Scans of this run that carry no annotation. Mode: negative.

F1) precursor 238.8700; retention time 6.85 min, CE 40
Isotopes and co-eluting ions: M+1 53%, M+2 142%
masses = [116.929, 160.893, 196.980, 201.072, 202.079, 202.103, 203.052, 203.087, 223.028, 238.870]
heights = [2, 13, 2, 24, 52, 2, 1, 48, 5, 100]

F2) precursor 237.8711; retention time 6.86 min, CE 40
masses = [116.929, 117.929, 159.894, 195.983, 201.072, 202.079, 202.103, 203.087, 219.861, 237.872]
heights = [5, 7, 13, 5, 32, 60, 2, 55, 6, 100]

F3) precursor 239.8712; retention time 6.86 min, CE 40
masses = [160.893, 161.853, 161.894, 201.071, 202.079, 203.087, 221.861, 222.870, 239.872]
heights = [2, 2, 12, 43, 74, 79, 6, 2, 100]

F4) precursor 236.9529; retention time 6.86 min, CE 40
masses = [59.014, 79.958, 116.929, 138.988, 158.893, 162.916, 194.982, 201.072, 202.079, 203.087]
heights = [8, 4, 100, 5, 12, 3, 28, 45, 80, 83]

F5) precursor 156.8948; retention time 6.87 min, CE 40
masses = [59.014, 75.955, 139.892, 147.157, 156.895]
heights = [27, 2, 9, 2, 100]

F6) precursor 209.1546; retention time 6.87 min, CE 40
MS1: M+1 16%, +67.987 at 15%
masses = [122.921, 201.071, 202.079, 203.087, 209.155]
heights = [2, 50, 100, 93, 18]

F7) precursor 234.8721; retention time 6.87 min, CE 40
masses = [59.014, 114.934, 156.895, 183.173, 201.071, 202.079, 203.087, 216.912, 219.080, 234.872]
heights = [6, 2, 14, 1, 24, 40, 45, 3, 1, 100]

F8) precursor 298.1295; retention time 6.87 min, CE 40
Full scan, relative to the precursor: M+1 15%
masses = [54.957, 124.007, 151.078, 192.911, 201.072, 202.079, 203.052, 203.087, 279.828, 298.131]
heights = [2, 3, 3, 2, 47, 100, 3, 94, 3, 6]

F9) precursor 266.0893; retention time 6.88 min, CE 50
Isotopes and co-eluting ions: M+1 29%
masses = [96.960, 134.047, 201.021, 201.071, 202.079, 202.103, 203.087]
heights = [6, 3, 2, 54, 92, 4, 100]

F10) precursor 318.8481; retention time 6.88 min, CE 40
masses = [151.081, 162.894, 201.025, 201.072, 202.079, 203.087, 282.828, 300.839, 318.852]
heights = [2, 30, 2, 44, 90, 100, 9, 17, 3]

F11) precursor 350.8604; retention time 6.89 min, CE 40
masses = [85.030, 116.929, 156.894, 162.894, 201.071, 202.079, 203.087, 223.869, 230.921, 264.908]
heights = [5, 41, 3, 3, 42, 100, 92, 4, 5, 7]

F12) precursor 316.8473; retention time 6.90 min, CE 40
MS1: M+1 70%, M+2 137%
masses = [116.929, 159.894, 160.893, 201.071, 202.079, 203.087, 219.081, 229.160, 280.827, 298.838]
heights = [5, 4, 24, 50, 100, 94, 4, 9, 7, 15]

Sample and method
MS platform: Thermo Orbitrap Exploris 120
Run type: pooled QC
Run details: material: Colon; chromatography: HILIC; Premier ZHILIC column (2.1 × 100 mm, 1.7 μm)
Study: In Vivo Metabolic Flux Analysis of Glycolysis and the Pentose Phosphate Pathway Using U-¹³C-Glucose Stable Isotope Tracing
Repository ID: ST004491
